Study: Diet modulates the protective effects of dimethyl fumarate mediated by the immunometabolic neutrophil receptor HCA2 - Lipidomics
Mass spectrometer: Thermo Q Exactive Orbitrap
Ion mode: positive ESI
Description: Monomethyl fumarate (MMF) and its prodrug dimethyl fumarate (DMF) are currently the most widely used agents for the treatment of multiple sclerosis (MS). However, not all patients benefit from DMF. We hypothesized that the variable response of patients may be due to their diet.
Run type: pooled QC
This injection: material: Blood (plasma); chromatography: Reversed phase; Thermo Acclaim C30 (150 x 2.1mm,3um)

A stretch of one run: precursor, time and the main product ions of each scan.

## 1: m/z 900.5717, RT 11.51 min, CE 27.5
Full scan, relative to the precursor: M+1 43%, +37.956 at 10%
<peaks>
- 649.5193 (100)
- 91.9533 (48)
- 146.9821 (43)
- 773.5108 (26)
- 86.0966 (25)
- 832.5784 (18)
- 627.5442 (13)
- 755.2888 (7)
- 772.4001 (7)
- 121.0411 (7)
- 211.2631 (7)
</peaks>

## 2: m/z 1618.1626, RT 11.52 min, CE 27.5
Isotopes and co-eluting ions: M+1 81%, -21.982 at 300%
<peaks>
- 625.5211 (100)
- 749.5128 (86)
- 146.9818 (79)
- 808.5844 (43)
- 649.5236 (41)
- 1313.7644 (31)
- 372.7635 (26)
- 298.3262 (24)
- 412.7853 (23)
- 364.6509 (22)
- 166.5404 (19)
- 138.7856 (18)
- 128.6508 (16)
- 142.0276 (15)
</peaks>

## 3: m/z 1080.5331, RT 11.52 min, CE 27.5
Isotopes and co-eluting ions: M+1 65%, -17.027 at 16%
<peaks>
- 808.5766 (100)
- 91.9525 (97)
- 625.5186 (93)
- 146.9820 (91)
- 749.5084 (76)
- 86.0971 (31)
- 603.5345 (20)
- 808.4487 (20)
- 323.1781 (17)
- 466.2129 (17)
- 524.3764 (16)
- 693.4925 (16)
- 492.9166 (16)
</peaks>

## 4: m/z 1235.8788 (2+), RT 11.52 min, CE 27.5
<peaks>
- 808.5828 (100)
- 625.5183 (80)
- 749.5115 (33)
- 603.5398 (24)
- 750.5107 (18)
- 809.5965 (14)
- 674.2720 (13)
- 239.6550 (11)
- 199.1958 (10)
- 190.4364 (9)
</peaks>

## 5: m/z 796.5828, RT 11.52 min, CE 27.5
<peaks>
- 184.0739 (100)
- 86.0967 (5)
</peaks>

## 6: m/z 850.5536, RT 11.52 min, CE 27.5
<peaks>
- 184.0742 (100)
- 146.9825 (44)
- 599.5007 (30)
- 86.0967 (16)
- 185.0773 (16)
- 723.4944 (10)
- 747.0189 (9)
- 91.9495 (9)
- 437.6850 (8)
- 362.3419 (8)
- 577.5141 (8)
- 322.8610 (8)
- 177.8726 (8)
- 343.1016 (8)
- 91.9545 (8)
- 370.9530 (7)
- 222.0165 (7)
- 73.0735 (6)
</peaks>

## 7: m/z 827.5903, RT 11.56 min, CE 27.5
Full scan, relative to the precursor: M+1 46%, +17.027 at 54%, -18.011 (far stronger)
<peaks>
- 91.9526 (100)
- 184.0742 (39)
- 779.2925 (32)
- 333.3000 (28)
- 268.9336 (26)
- 534.2169 (24)
- 122.1187 (24)
- 129.9092 (23)
</peaks>

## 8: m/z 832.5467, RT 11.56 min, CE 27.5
<peaks>
- 649.5160 (100)
- 146.9821 (85)
- 86.0966 (36)
- 222.0141 (24)
- 773.5142 (13)
- 341.3079 (11)
- 184.0747 (9)
- 627.5338 (8)
- 120.9669 (8)
- 91.9543 (6)
- 91.9483 (5)
- 95.0862 (4)
- 489.2408 (4)
</peaks>

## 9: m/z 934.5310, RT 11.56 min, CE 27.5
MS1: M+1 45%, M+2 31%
<peaks>
- 625.5157 (100)
- 146.9821 (98)
- 91.9510 (93)
- 749.5051 (61)
- 780.2023 (34)
- 605.4991 (33)
- 174.0224 (33)
- 502.3387 (31)
- 240.0851 (31)
</peaks>

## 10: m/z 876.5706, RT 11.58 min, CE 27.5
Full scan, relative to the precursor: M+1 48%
<peaks>
- 146.9822 (100)
- 625.5187 (83)
- 86.0966 (37)
- 749.5112 (32)
- 808.5850 (26)
- 603.5366 (25)
- 465.2371 (4)
</peaks>

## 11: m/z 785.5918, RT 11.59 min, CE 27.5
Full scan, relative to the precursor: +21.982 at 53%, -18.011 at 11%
<peaks>
- 184.0738 (100)
- 86.0967 (5)
- 185.0771 (5)
- 91.9543 (3)
</peaks>

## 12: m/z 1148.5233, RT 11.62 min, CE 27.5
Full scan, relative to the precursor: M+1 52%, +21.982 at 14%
<peaks>
- 91.9520 (100)
- 808.5787 (52)
- 625.5201 (45)
- 146.9826 (44)
- 749.5072 (37)
- 226.1644 (20)
- 103.1319 (19)
- 308.8620 (18)
- 259.9957 (18)
- 319.9658 (18)
- 103.1388 (17)
- 237.7709 (15)
</peaks>

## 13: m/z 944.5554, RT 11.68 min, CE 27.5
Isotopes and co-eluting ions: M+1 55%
<peaks>
- 146.9822 (100)
- 625.5155 (52)
- 86.0967 (42)
- 749.5043 (36)
- 91.9490 (32)
- 676.5372 (32)
- 808.5799 (27)
- 800.5242 (22)
- 603.5280 (20)
- 91.9551 (17)
- 859.5988 (13)
- 208.8361 (11)
- 262.7349 (10)
- 262.7071 (10)
- 116.8704 (9)
- 143.9973 (9)
- 72.9610 (8)
- 83.9911 (8)
- 78.0234 (7)
</peaks>

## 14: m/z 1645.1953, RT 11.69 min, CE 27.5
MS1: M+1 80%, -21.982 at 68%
<peaks>
- 675.5332 (100)
- 676.5428 (62)
- 625.5209 (52)
- 146.9817 (40)
- 750.5208 (25)
- 808.5951 (24)
- 858.6091 (23)
- 749.5045 (22)
- 859.6165 (21)
- 799.5357 (20)
- 800.5287 (19)
- 809.6053 (18)
- 651.5370 (17)
- 581.0596 (16)
- 1026.0319 (15)
- 1121.6023 (14)
- 466.1819 (14)
- 496.2420 (13)
- 294.6662 (12)
- 212.0828 (11)
</peaks>

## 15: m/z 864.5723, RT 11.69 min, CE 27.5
<peaks>
- 184.0737 (100)
- 146.9820 (23)
- 185.0772 (22)
- 86.0969 (15)
- 737.5124 (14)
- 613.5187 (14)
- 91.9492 (11)
- 796.5807 (9)
- 646.0386 (6)
- 545.1461 (4)
- 154.0885 (4)
- 186.0785 (4)
- 348.0592 (4)
- 130.9232 (4)
</peaks>

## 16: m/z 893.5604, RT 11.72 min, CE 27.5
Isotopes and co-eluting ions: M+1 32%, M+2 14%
<peaks>
- 146.9824 (100)
- 91.9530 (71)
- 652.5344 (55)
- 625.5155 (49)
- 86.0967 (35)
- 776.5372 (22)
- 511.2680 (18)
- 808.5711 (18)
- 278.9080 (17)
- 97.9565 (15)
</peaks>

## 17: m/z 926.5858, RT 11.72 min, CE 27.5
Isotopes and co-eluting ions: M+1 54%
<peaks>
- 675.5342 (100)
- 146.9822 (39)
- 799.5269 (30)
- 86.0966 (24)
- 858.6018 (13)
- 653.5503 (12)
- 75.0591 (6)
</peaks>

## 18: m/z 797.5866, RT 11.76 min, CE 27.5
<peaks>
- 184.0740 (100)
- 146.9822 (14)
- 185.0775 (9)
- 86.0966 (7)
- 614.5215 (6)
</peaks>

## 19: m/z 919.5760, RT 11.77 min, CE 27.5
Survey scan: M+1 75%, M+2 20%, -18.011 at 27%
<peaks>
- 651.5341 (100)
- 146.9822 (97)
- 91.9493 (68)
- 775.5249 (54)
- 86.0967 (38)
- 834.5930 (31)
- 676.5274 (14)
- 208.1172 (13)
- 629.5592 (13)
- 271.8653 (12)
- 208.0512 (12)
- 692.5931 (12)
- 114.0902 (11)
- 66.9280 (10)
- 73.0681 (10)
</peaks>

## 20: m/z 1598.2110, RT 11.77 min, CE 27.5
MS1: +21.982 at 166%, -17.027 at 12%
<peaks>
- 184.0738 (100)
- 651.5280 (8)
- 516.3646 (8)
- 464.7732 (7)
- 583.9879 (7)
- 1176.3718 (6)
- 649.9281 (6)
- 675.5361 (6)
- 220.4120 (5)
- 302.1064 (5)
- 146.9819 (5)
- 244.0332 (4)
- 194.6636 (4)
- 160.7355 (4)
- 171.4815 (4)
- 122.4982 (3)
- 125.0005 (3)
</peaks>

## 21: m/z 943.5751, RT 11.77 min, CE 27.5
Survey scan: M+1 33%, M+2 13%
<peaks>
- 675.5350 (100)
- 91.9507 (60)
- 146.9825 (38)
- 799.5178 (34)
- 86.0967 (32)
- 525.6196 (15)
- 870.5938 (15)
- 460.5089 (14)
- 536.2727 (14)
- 593.0467 (14)
- 562.1195 (13)
- 232.2114 (13)
- 495.4131 (13)
- 71.0807 (12)
</peaks>

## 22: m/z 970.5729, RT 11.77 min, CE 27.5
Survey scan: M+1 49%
<peaks>
- 652.5367 (100)
- 146.9823 (95)
- 776.5205 (38)
- 91.9547 (26)
- 835.5975 (25)
- 91.9490 (25)
- 86.0965 (24)
- 651.5377 (19)
- 367.2526 (17)
- 630.5549 (16)
- 161.0397 (14)
- 144.0240 (13)
- 126.0143 (13)
</peaks>

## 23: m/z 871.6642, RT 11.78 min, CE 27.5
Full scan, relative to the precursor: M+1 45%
<peaks>
- 184.0752 (100)
- 91.9538 (62)
- 237.1797 (21)
- 212.0802 (21)
- 177.8250 (20)
</peaks>

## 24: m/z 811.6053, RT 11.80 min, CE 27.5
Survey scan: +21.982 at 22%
<peaks>
- 184.0739 (100)
- 185.0775 (10)
- 86.0967 (5)
</peaks>

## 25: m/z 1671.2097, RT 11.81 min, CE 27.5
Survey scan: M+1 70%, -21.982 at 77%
<peaks>
- 675.5353 (100)
- 651.5379 (73)
- 146.9823 (66)
- 676.5366 (54)
- 799.5218 (43)
- 775.5250 (39)
- 834.6055 (38)
- 652.5410 (38)
- 776.5331 (35)
- 858.6078 (28)
- 800.5371 (24)
- 835.6045 (21)
- 859.5986 (19)
- 629.5607 (17)
- 653.5514 (13)
- 1189.5677 (12)
- 1041.5148 (11)
- 999.2024 (10)
- 1132.3351 (9)
- 500.2922 (9)
- 596.6680 (9)
- 308.3011 (9)
- 484.8859 (8)
- 344.1050 (8)
- 313.8078 (8)
- 167.6356 (7)
- 302.1418 (7)
- 200.5866 (6)
- 177.6319 (5)
- 138.1946 (5)
- 133.0661 (5)
- 144.1726 (5)
</peaks>

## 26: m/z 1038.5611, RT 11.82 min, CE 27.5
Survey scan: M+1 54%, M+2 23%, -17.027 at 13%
<peaks>
- 651.5338 (100)
- 146.9822 (74)
- 834.5975 (70)
- 775.5284 (66)
- 91.9535 (62)
- 86.0969 (28)
- 629.5444 (27)
- 91.9474 (19)
- 388.1476 (14)
- 334.0074 (13)
- 97.9229 (13)
- 141.8723 (12)
- 91.9776 (11)
</peaks>

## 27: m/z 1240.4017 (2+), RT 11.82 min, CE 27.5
<peaks>
- 651.5326 (100)
- 834.6028 (70)
- 775.5320 (56)
- 675.5417 (26)
- 799.5415 (24)
- 808.5873 (18)
- 1924.8445 (18)
- 652.5430 (15)
- 481.1782 (15)
- 266.3327 (12)
- 216.1005 (11)
- 184.2314 (10)
</peaks>

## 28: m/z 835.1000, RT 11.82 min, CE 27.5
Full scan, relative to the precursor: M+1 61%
<peaks>
- 146.9822 (100)
- 651.5343 (60)
- 86.0967 (37)
- 629.5511 (17)
- 775.5240 (10)
- 91.9507 (8)
- 184.0738 (7)
- 652.5359 (6)
- 491.2535 (4)
- 81.0702 (4)
- 85.1013 (3)
</peaks>

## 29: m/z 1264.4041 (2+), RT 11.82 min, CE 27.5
<peaks>
- 675.5350 (100)
- 799.5262 (68)
- 651.5333 (53)
- 858.5959 (50)
- 834.6033 (46)
- 676.5383 (34)
- 581.1251 (22)
- 416.5966 (18)
- 482.1025 (18)
</peaks>

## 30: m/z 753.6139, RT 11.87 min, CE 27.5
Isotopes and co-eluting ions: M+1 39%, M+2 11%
<peaks>
- 184.0739 (100)
- 91.9524 (6)
</peaks>

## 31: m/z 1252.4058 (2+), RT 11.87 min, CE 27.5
<peaks>
- 651.5397 (100)
- 799.5274 (61)
- 675.5364 (60)
- 834.6000 (58)
- 835.6028 (52)
- 775.5247 (48)
- 652.5344 (45)
- 438.6991 (40)
- 1747.6035 (38)
- 1406.6229 (33)
- 1352.9584 (32)
- 299.5678 (22)
- 233.9708 (21)
- 281.8931 (21)
- 193.2110 (19)
</peaks>

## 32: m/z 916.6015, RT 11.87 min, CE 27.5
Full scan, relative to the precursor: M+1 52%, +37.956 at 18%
<peaks>
- 146.9822 (100)
- 651.5339 (97)
- 675.5289 (62)
- 91.9540 (56)
- 86.0965 (37)
- 91.9477 (27)
- 799.5177 (26)
- 779.2206 (20)
- 629.5489 (19)
- 866.0201 (18)
- 262.2752 (17)
- 139.8912 (15)
- 233.2322 (14)
- 211.7909 (14)
- 71.0218 (12)
</peaks>

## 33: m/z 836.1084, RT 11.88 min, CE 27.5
<peaks>
- 184.0740 (100)
- 146.9822 (11)
- 86.0967 (7)
- 652.5381 (6)
</peaks>

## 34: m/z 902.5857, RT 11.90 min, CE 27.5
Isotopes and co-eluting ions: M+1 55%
<peaks>
- 651.5341 (100)
- 146.9822 (84)
- 775.5267 (40)
- 86.0967 (32)
- 834.5997 (25)
- 629.5530 (21)
- 91.9516 (8)
- 491.2532 (4)
</peaks>

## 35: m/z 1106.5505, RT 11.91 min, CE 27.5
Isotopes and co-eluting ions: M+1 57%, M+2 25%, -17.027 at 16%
<peaks>
- 651.5299 (100)
- 91.9492 (81)
- 834.5972 (66)
- 775.5197 (52)
- 146.9821 (51)
- 86.0965 (36)
- 941.6097 (23)
- 448.0883 (22)
- 565.8686 (22)
- 243.1099 (21)
- 218.2100 (19)
</peaks>

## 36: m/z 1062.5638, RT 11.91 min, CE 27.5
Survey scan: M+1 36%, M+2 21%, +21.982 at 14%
<peaks>
- 675.5312 (100)
- 799.5212 (51)
- 858.5947 (42)
- 696.7221 (26)
- 495.1417 (25)
- 263.8235 (25)
- 624.4645 (25)
- 138.0363 (23)
- 90.0317 (23)
- 359.8770 (23)
- 113.8870 (21)
- 86.0961 (20)
</peaks>

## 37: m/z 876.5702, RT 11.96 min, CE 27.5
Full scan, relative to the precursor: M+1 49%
<peaks>
- 146.9822 (100)
- 625.5176 (96)
- 749.5123 (53)
- 808.5815 (31)
- 86.0967 (31)
- 603.5422 (26)
- 91.9511 (26)
- 222.0142 (8)
- 825.7206 (7)
- 404.0716 (7)
- 159.1205 (6)
- 126.1335 (6)
</peaks>

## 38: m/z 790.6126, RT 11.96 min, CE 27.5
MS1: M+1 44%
<peaks>
- 184.0739 (100)
- 186.0780 (4)
- 91.9541 (3)
</peaks>

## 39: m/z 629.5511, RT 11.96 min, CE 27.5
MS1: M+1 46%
<peaks>
- 91.9533 (100)
- 341.3047 (71)
- 81.0703 (58)
- 57.0705 (55)
- 93.0703 (51)
- 71.0859 (47)
- 95.0862 (46)
- 67.0546 (40)
- 97.1015 (39)
- 109.1014 (39)
- 608.5968 (38)
- 494.5357 (37)
- 121.1021 (36)
- 214.1578 (33)
</peaks>

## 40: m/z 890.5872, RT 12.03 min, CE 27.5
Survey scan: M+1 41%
<peaks>
- 91.9534 (100)
- 146.9822 (96)
- 639.5327 (57)
- 763.5244 (44)
- 564.5092 (26)
- 619.8410 (26)
- 751.2634 (24)
- 86.0967 (22)
</peaks>
